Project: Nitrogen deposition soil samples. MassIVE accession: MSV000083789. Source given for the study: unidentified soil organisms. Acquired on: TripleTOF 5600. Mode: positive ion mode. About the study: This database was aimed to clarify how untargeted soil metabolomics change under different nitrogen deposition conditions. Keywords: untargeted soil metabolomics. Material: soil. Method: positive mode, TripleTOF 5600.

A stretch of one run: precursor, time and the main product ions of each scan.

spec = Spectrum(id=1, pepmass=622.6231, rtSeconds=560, ms2={
    95.0871: 4,
    97.1033: 5,
    150.1351: 4,
    275.2749: 6,
    276.2765: 10,
    277.2817: 8,
    293.2832: 10,
    294.2867: 16,
    295.2911: 17,
    296.2944: 7,
    310.3111: 33,
    311.3153: 77,
    312.3176: 100,
    313.3203: 35
})

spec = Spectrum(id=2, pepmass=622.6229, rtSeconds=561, ms2={
    83.0872: 4,
    97.1034: 4,
    135.1181: 3,
    275.2771: 6,
    276.2805: 10,
    277.2831: 7,
    293.2916: 7,
    294.2884: 16,
    295.2897: 14,
    296.2939: 4,
    310.3131: 14,
    311.3162: 84,
    312.3179: 100,
    313.3215: 33
})

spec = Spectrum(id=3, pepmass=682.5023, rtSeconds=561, ms2={
    100.1124: 4,
    133.0659: 3,
    310.3110: 5,
    364.3517: 4,
    364.3704: 3,
    365.3613: 8,
    381.3870: 17,
    382.3888: 27,
    646.6313: 100,
    664.6460: 19
})

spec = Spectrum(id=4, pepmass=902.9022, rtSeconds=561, ms2={
    83.0881: 2,
    95.0872: 2,
    97.1037: 3,
    135.1197: 3,
    149.1334: 3,
    163.1516: 2,
    275.2717: 9,
    284.2950: 34,
    293.2859: 11,
    310.3115: 100,
    593.5956: 32,
    619.6154: 20,
    885.4769: 2
})

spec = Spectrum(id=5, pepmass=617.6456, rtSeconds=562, ms2={
    89.0667: 5,
    307.2704: 6,
    308.2893: 18,
    308.3100: 9,
    310.3208: 18,
    321.2866: 12,
    332.2941: 27,
    333.2918: 100,
    334.3004: 59,
    599.4952: 13
})

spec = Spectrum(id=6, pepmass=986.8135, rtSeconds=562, ms2={
    86.1013: 3,
    231.1734: 15,
    332.2944: 36,
    344.2449: 2,
    344.2614: 5,
    447.3644: 12,
    564.4260: 5,
    564.4512: 5,
    578.4648: 2,
    649.5357: 5,
    677.5214: 100,
    933.6333: 4,
    951.6469: 4,
    951.6970: 5
})

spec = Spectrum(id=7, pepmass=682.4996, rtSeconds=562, ms2={
    100.1135: 4,
    133.0662: 2,
    310.3092: 6,
    364.3596: 4,
    365.3630: 5,
    381.3846: 16,
    382.3885: 21,
    646.6315: 100,
    664.6423: 28,
    665.5304: 2
})

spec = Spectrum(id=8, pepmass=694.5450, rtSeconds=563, ms2={
    86.0989: 21,
    231.1701: 69,
    310.3157: 31,
    393.3625: 32,
    419.3573: 35,
    447.3574: 48,
    546.4133: 15,
    564.4286: 78,
    578.4553: 23,
    649.5201: 14,
    676.6087: 17,
    677.5001: 54,
    677.5300: 100,
    694.5469: 45
})

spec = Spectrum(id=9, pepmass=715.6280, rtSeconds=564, ms2={
    105.0707: 4,
    310.3064: 4,
    369.3144: 5,
    384.3286: 16,
    398.3403: 19,
    398.3568: 4,
    401.3541: 18,
    405.3287: 9,
    406.3385: 4,
    415.3667: 10,
    679.6120: 100,
    697.6246: 6,
    697.6415: 6,
    715.6205: 32
})

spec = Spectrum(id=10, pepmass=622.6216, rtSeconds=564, ms2={
    83.0876: 5,
    97.1028: 5,
    275.2686: 6,
    276.2783: 10,
    277.2800: 9,
    284.2952: 7,
    293.2871: 10,
    294.2873: 13,
    295.2935: 9,
    296.3050: 5,
    310.3119: 26,
    311.3147: 76,
    312.3182: 100,
    313.3213: 37
})

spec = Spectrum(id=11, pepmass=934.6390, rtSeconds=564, ms2={
    415.1765: 15,
    471.2425: 11,
    527.3008: 31,
    563.2240: 12,
    581.2386: 12,
    619.2838: 14,
    637.2974: 21,
    639.4282: 8,
    675.3544: 17,
    693.3677: 35,
    731.4165: 15,
    749.4235: 55,
    805.4817: 14,
    934.6371: 100
})

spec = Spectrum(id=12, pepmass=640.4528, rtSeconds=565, ms2={
    83.0907: 11,
    133.0652: 8,
    179.1870: 10,
    255.2294: 13,
    275.2828: 9,
    283.2683: 25,
    310.3126: 100,
    311.2922: 18,
    331.2264: 8,
    332.2837: 10,
    332.3021: 13,
    341.1839: 19,
    622.4358: 8,
    622.5511: 8
})

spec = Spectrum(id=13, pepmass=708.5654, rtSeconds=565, ms2={
    86.0980: 19,
    245.1857: 38,
    310.3137: 17,
    381.3840: 18,
    382.3965: 16,
    393.3469: 12,
    419.3484: 11,
    447.3592: 29,
    465.3730: 17,
    578.4573: 35,
    646.6169: 11,
    673.5379: 10,
    691.5348: 100,
    708.5574: 15
})

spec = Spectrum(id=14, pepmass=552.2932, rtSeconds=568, ms2={
    105.0707: 29,
    107.0513: 58,
    121.0642: 45,
    133.0663: 100,
    135.0854: 40,
    145.0658: 42,
    147.0821: 29,
    163.0776: 93,
    193.0901: 32,
    269.1198: 46,
    295.1896: 42,
    295.2047: 40,
    325.1481: 42,
    417.2469: 50
})

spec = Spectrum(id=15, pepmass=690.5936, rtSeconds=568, ms2={
    151.0648: 7,
    293.2828: 3,
    310.3148: 14,
    332.2913: 18,
    337.2608: 8,
    339.2870: 7,
    381.2700: 5,
    381.2960: 100,
    381.3224: 3,
    619.5303: 5,
    637.5038: 6,
    655.4548: 10,
    672.4885: 5,
    672.5416: 4
})

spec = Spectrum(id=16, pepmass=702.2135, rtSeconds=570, ms2={
    281.0522: 5,
    341.0189: 7,
    355.0719: 12,
    356.3069: 4,
    371.1023: 9,
    384.3279: 10,
    385.3321: 44,
    401.3548: 12,
    402.3576: 23,
    429.0902: 7,
    445.1216: 5,
    665.5977: 8,
    666.6005: 100,
    684.6105: 20
})

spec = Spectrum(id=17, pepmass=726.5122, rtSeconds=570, ms2={
    355.2922: 11,
    367.3037: 11,
    381.3876: 26,
    384.3115: 12,
    384.3264: 16,
    385.3336: 60,
    645.6234: 100,
    663.6326: 13,
    666.5921: 15,
    666.6201: 23,
    681.6525: 78,
    691.5051: 11,
    691.5824: 24,
    708.5748: 13
})

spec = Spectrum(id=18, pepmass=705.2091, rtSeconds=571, ms2={
    268.0023: 13,
    342.0180: 14,
    355.0696: 12,
    356.0740: 15,
    357.0613: 15,
    374.0996: 25,
    401.1201: 14,
    415.1453: 100,
    416.1459: 12,
    431.0841: 14,
    431.1535: 15,
    431.1790: 37,
    432.0835: 19,
    669.6066: 23
})

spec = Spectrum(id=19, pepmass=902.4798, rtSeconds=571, ms2={
    120.0832: 5,
    219.1717: 26,
    315.1131: 8,
    443.3172: 4,
    460.3327: 43,
    515.2714: 9,
    540.2582: 100,
    572.2814: 9,
    607.3990: 6,
    687.3330: 28,
    719.3563: 5,
    870.4583: 31,
    884.5034: 8,
    902.4849: 49
})

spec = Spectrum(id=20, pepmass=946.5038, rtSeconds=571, ms2={
    349.2330: 5,
    371.2402: 6,
    443.3093: 6,
    460.3329: 46,
    540.2209: 4,
    540.2598: 100,
    559.2679: 4,
    572.2868: 11,
    703.2655: 5,
    703.3208: 30,
    914.4646: 27,
    914.5022: 6,
    928.6357: 4,
    929.6432: 5
})

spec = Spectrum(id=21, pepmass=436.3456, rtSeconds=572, ms2={
    149.0249: 6,
    350.2485: 5,
    388.1313: 8,
    399.0984: 10,
    399.1127: 7,
    401.1048: 4,
    401.1335: 14,
    401.1783: 4,
    415.1292: 7,
    415.1498: 100,
    416.1580: 7,
    418.3565: 6,
    431.1746: 73,
    431.2037: 11
})

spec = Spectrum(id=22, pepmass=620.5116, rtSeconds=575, ms2={
    95.0894: 4,
    109.1047: 3,
    123.1214: 2,
    135.1201: 2,
    393.3540: 2,
    401.3832: 7,
    413.3474: 3,
    419.3922: 14,
    437.3940: 6,
    493.4317: 51,
    511.4389: 37,
    567.4594: 6,
    567.4915: 3,
    585.4694: 100
})

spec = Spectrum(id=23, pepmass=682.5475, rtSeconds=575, ms2={
    100.1135: 5,
    231.1707: 2,
    364.3573: 6,
    365.3625: 7,
    381.3866: 14,
    382.3876: 24,
    407.3681: 2,
    435.3639: 3,
    628.6246: 3,
    646.6333: 100,
    664.6422: 28,
    665.5248: 7
})

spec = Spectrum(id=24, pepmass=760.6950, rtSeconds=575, ms2={
    355.3002: 5,
    384.3264: 33,
    384.3582: 3,
    401.3513: 33,
    445.3723: 5,
    665.5952: 100,
    683.6078: 11,
    683.6451: 6,
    701.5876: 6,
    701.6213: 40,
    742.5394: 6
})

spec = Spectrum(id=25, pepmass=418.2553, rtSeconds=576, ms2={
    46.0687: 17,
    101.0627: 19,
    105.0730: 14,
    111.0451: 23,
    129.0545: 23,
    133.0656: 22,
    133.1049: 8,
    159.1151: 9,
    183.1022: 12,
    201.1132: 59,
    312.2965: 12,
    329.1733: 9,
    401.2175: 100,
    418.2559: 14
})

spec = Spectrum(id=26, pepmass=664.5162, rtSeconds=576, ms2={
    275.2049: 6,
    293.2124: 34,
    311.2596: 7,
    337.2740: 26,
    367.2458: 14,
    611.4669: 16,
    611.5027: 6,
    629.4711: 100,
    646.4865: 4,
    646.5314: 9,
    646.6276: 4,
    646.6494: 6,
    647.4744: 4,
    647.6308: 5
})

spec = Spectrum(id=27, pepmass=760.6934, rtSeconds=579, ms2={
    355.2983: 3,
    384.3252: 32,
    399.3292: 3,
    401.3508: 33,
    580.4991: 4,
    665.5957: 100,
    666.6178: 3,
    683.6042: 21,
    701.6193: 50,
    707.5324: 2,
    725.5230: 2,
    760.6886: 8
})

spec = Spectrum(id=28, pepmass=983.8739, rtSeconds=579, ms2={
    243.2088: 2,
    384.3229: 30,
    384.3546: 3,
    401.3540: 18,
    401.3819: 2,
    665.5979: 80,
    665.6423: 5,
    666.6035: 3,
    683.6108: 15,
    947.8134: 4,
    948.7224: 4,
    965.8294: 13,
    965.8748: 11,
    983.8698: 100
})

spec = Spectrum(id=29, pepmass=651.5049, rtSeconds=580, ms2={
    86.0989: 55,
    132.1035: 17,
    157.1332: 15,
    185.1297: 20,
    203.1402: 69,
    316.2221: 15,
    336.2926: 16,
    421.3799: 34,
    449.3746: 100,
    467.3886: 26,
    520.4148: 17,
    538.4260: 65,
    550.6271: 78,
    651.4994: 94
})

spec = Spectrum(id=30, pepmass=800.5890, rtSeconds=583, ms2={
    184.0735: 11,
    384.3298: 13,
    401.3437: 22,
    423.3552: 9,
    461.3257: 45,
    665.5701: 15,
    665.6061: 23,
    701.6151: 28,
    715.5145: 22,
    715.5368: 13,
    733.5411: 9,
    765.6046: 12,
    782.5620: 11,
    800.5914: 100
})

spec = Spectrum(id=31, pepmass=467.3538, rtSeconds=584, ms2={
    81.0736: 10,
    95.0880: 17,
    105.0690: 11,
    107.0842: 4,
    109.1014: 11,
    171.0858: 17,
    183.0860: 3,
    187.0838: 7,
    195.1199: 14,
    223.1129: 52,
    241.1236: 91,
    346.3052: 10,
    426.3418: 11,
    449.3489: 100
})

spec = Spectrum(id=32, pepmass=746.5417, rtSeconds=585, ms2={
    355.3042: 3,
    384.3277: 45,
    401.3531: 31,
    414.3328: 3,
    566.4719: 6,
    566.4974: 5,
    584.4929: 15,
    665.5955: 100,
    683.6091: 24,
    693.6160: 5,
    693.6629: 3,
    701.6172: 55,
    711.6304: 3,
    746.5334: 8
})

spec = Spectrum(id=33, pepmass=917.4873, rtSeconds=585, ms2={
    286.2279: 3,
    384.3216: 17,
    401.3568: 7,
    427.3413: 3,
    477.3664: 3,
    566.4713: 5,
    665.5807: 10,
    864.4592: 3,
    864.6860: 6,
    882.4440: 100,
    882.4942: 15,
    883.4545: 5,
    917.4832: 12
})

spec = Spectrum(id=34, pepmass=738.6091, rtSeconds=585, ms2={
    86.0979: 15,
    231.1703: 45,
    338.3480: 22,
    449.3739: 19,
    566.4494: 33,
    580.4638: 12,
    679.5107: 30,
    679.5475: 61,
    685.5472: 16,
    704.5955: 14,
    704.6317: 100,
    704.6785: 41,
    720.5328: 32,
    738.6083: 80
})

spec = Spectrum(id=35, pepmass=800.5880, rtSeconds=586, ms2={
    338.3463: 9,
    355.3005: 8,
    384.3258: 41,
    401.3534: 13,
    443.3213: 7,
    445.3740: 7,
    461.3291: 59,
    463.3746: 7,
    665.5842: 9,
    665.6160: 6,
    701.5027: 6,
    715.4962: 8,
    733.5245: 21,
    800.5872: 100
})

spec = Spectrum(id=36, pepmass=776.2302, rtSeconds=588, ms2={
    223.0659: 20,
    267.0009: 23,
    281.0504: 55,
    297.0793: 16,
    341.0204: 41,
    355.0721: 83,
    371.1005: 100,
    415.0327: 12,
    429.0871: 45,
    429.3735: 51,
    445.1208: 45,
    503.1119: 28,
    519.1390: 13,
    776.2416: 40
})

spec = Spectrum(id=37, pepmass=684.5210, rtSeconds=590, ms2={
    133.0644: 15,
    163.0765: 12,
    312.3262: 100,
    382.3954: 11,
    384.3285: 27,
    385.3292: 27,
    401.3521: 14,
    402.3564: 15,
    429.3778: 11,
    648.6371: 75,
    649.5157: 20,
    666.6004: 87,
    666.6611: 10,
    684.5208: 12
})

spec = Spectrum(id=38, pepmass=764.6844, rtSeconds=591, ms2={
    338.3425: 14,
    423.3508: 8,
    427.3555: 100,
    475.3831: 4,
    489.3466: 8,
    489.3751: 14,
    556.4479: 5,
    585.4360: 4,
    602.4400: 26,
    602.4669: 13,
    685.5164: 7,
    711.5517: 5,
    715.4992: 5,
    715.5260: 44
})

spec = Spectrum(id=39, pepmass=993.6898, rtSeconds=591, ms2={
    649.4559: 42,
    813.6693: 93,
    931.7386: 100,
    958.6739: 51
})

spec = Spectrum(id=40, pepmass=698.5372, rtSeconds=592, ms2={
    312.3324: 25,
    360.3174: 19,
    644.5792: 22,
    645.5010: 27,
    662.5437: 28,
    662.5662: 17,
    662.6192: 64,
    663.5657: 57,
    680.5587: 73,
    680.5944: 30,
    680.6136: 54,
    681.5162: 15,
    681.5762: 15,
    698.5331: 100
})

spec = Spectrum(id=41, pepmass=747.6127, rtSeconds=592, ms2={
    245.1802: 10,
    384.3218: 22,
    385.3321: 25,
    401.3507: 24,
    402.3588: 26,
    421.3797: 41,
    449.3791: 15,
    550.4906: 9,
    666.5984: 100,
    684.6040: 11,
    684.6330: 6,
    694.6489: 16,
    702.6179: 74,
    747.6032: 72
})

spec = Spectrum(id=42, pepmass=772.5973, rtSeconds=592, ms2={
    80.0503: 8,
    86.0992: 13,
    227.1741: 7,
    245.1884: 37,
    358.2672: 9,
    421.3816: 16,
    443.3773: 7,
    449.3671: 17,
    449.3849: 12,
    467.3868: 18,
    580.4706: 7,
    693.5541: 100,
    694.5731: 9,
    754.6226: 8
})

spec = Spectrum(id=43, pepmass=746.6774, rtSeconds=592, ms2={
    355.3003: 4,
    384.3264: 33,
    401.3499: 34,
    665.5924: 100,
    666.5881: 3,
    683.5823: 7,
    683.6064: 18,
    683.6590: 2,
    693.6319: 4,
    701.6187: 63,
    711.5305: 4,
    729.5809: 2,
    746.6736: 4
})

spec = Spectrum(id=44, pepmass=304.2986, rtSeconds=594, ms2={
    57.0709: 4,
    65.0371: 4,
    91.0531: 82,
    94.0661: 9,
    212.2326: 57,
    220.1628: 5,
    304.2958: 100
})

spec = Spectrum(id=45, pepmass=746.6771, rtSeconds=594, ms2={
    355.2984: 6,
    384.3225: 29,
    401.3515: 28,
    665.5968: 100,
    683.5923: 10,
    683.6267: 9,
    693.6232: 5,
    701.6165: 55,
    701.6594: 5,
    723.6003: 80,
    746.6796: 7
})

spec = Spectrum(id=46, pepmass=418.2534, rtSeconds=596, ms2={
    46.0679: 38,
    83.0495: 6,
    101.0644: 24,
    111.0451: 35,
    129.0542: 46,
    133.0669: 7,
    149.0259: 8,
    149.1290: 10,
    156.1761: 3,
    183.1042: 32,
    201.1125: 77,
    311.1450: 23,
    401.2161: 100,
    401.2410: 13
})

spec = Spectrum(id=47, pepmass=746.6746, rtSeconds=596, ms2={
    105.0711: 2,
    131.0862: 3,
    355.3001: 6,
    367.3001: 4,
    384.3266: 63,
    401.3534: 38,
    665.5958: 100,
    683.6005: 23,
    693.6249: 6,
    701.6212: 43,
    746.6786: 8
})

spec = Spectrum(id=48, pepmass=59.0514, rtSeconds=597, ms2={
    41.0426: 8,
    42.0130: 15,
    43.0211: 100,
    44.0311: 8,
    54.0126: 3
})

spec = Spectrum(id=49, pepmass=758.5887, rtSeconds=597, ms2={
    165.0908: 20,
    277.1821: 5,
    411.3565: 6,
    501.3361: 7,
    501.3552: 5,
    503.3596: 7,
    503.3985: 4,
    687.5226: 9,
    687.5455: 14,
    705.5363: 64,
    705.5657: 26,
    705.6002: 5,
    723.5499: 100,
    740.5975: 4
})

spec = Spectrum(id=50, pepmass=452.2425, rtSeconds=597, ms2={
    57.0725: 3,
    69.0720: 5,
    80.0509: 100,
    83.0883: 8,
    105.0716: 10,
    133.0636: 5,
    134.0699: 5,
    149.0901: 8,
    435.4236: 5
})

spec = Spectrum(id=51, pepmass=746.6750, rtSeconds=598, ms2={
    105.0698: 3,
    131.0836: 2,
    145.1028: 2,
    355.2983: 9,
    367.2971: 5,
    384.3304: 48,
    386.3368: 3,
    401.3530: 33,
    665.5964: 100,
    683.6077: 22,
    693.6476: 2,
    701.6159: 54,
    746.6805: 6
})

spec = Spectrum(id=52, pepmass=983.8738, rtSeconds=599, ms2={
    355.2999: 3,
    384.3253: 8,
    401.3559: 25,
    427.2965: 2,
    665.5968: 78,
    683.6120: 10,
    947.8326: 6,
    947.8627: 5,
    947.9000: 2,
    965.8637: 29,
    965.9190: 5,
    966.6714: 2,
    966.7701: 2,
    983.8725: 100
})

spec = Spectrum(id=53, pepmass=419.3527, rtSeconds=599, ms2={
    46.0685: 3,
    71.0889: 3,
    101.0573: 2,
    111.0413: 8,
    129.0528: 3,
    141.0550: 6,
    149.0257: 26,
    153.0553: 100,
    419.3532: 69
})

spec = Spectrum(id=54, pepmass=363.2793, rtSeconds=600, ms2={
    84.0532: 2,
    144.0786: 9,
    146.0988: 7,
    149.0246: 2,
    155.0704: 4,
    156.0698: 4,
    171.1045: 3,
    176.1422: 12,
    186.1260: 70,
    188.1457: 5,
    218.1067: 6,
    346.1443: 2,
    346.1524: 7,
    363.2765: 100
})

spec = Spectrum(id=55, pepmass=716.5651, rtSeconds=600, ms2={
    255.2308: 26,
    373.2655: 33,
    391.2864: 59,
    409.2953: 54,
    427.3011: 22,
    662.5880: 23,
    662.6240: 37,
    663.5702: 50,
    680.6115: 100,
    681.5636: 25,
    681.5885: 19,
    698.6356: 30,
    699.6180: 24,
    716.5681: 58
})

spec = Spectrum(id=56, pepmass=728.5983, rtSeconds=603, ms2={
    384.3203: 25,
    401.3615: 21,
    566.5094: 30,
    647.6384: 49,
    665.5765: 35,
    665.6006: 27,
    683.6055: 19,
    683.6486: 48,
    683.6663: 25,
    692.5683: 34,
    693.5630: 63,
    693.6225: 25,
    710.5724: 100,
    710.6059: 21
})

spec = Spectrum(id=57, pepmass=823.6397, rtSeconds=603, ms2={
    123.1004: 10,
    161.0944: 8,
    189.1245: 9,
    377.3148: 14,
    395.1782: 13,
    415.2939: 90,
    431.3217: 100,
    505.3523: 9,
    664.4948: 16,
    752.6512: 12,
    770.5814: 52,
    805.6511: 24,
    808.5342: 18,
    808.6025: 6
})

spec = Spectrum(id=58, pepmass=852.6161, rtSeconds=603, ms2={
    111.0835: 5,
    195.0341: 7,
    393.3104: 3,
    411.3603: 6,
    423.3506: 3,
    666.6329: 8,
    767.5359: 35,
    781.5810: 13,
    781.6165: 13,
    799.5695: 40,
    817.5656: 96,
    817.5912: 31,
    835.5646: 14,
    852.6172: 100
})

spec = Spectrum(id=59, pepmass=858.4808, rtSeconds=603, ms2={
    119.0875: 22,
    335.2462: 20,
    335.2664: 15,
    413.2135: 14,
    427.2488: 71,
    429.3824: 17,
    573.3024: 42,
    573.3190: 74,
    613.4735: 17,
    678.6048: 100,
    707.3759: 78,
    792.5773: 14,
    840.6661: 34,
    841.4464: 39
})

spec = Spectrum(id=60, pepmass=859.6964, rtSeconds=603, ms2={
    293.2889: 9,
    393.3039: 5,
    413.2626: 28,
    413.2924: 8,
    427.2470: 5,
    428.2520: 18,
    469.3237: 5,
    647.6324: 13,
    661.6212: 6,
    679.6000: 6,
    679.6257: 10,
    841.5923: 29,
    841.6451: 14,
    859.6846: 100
})
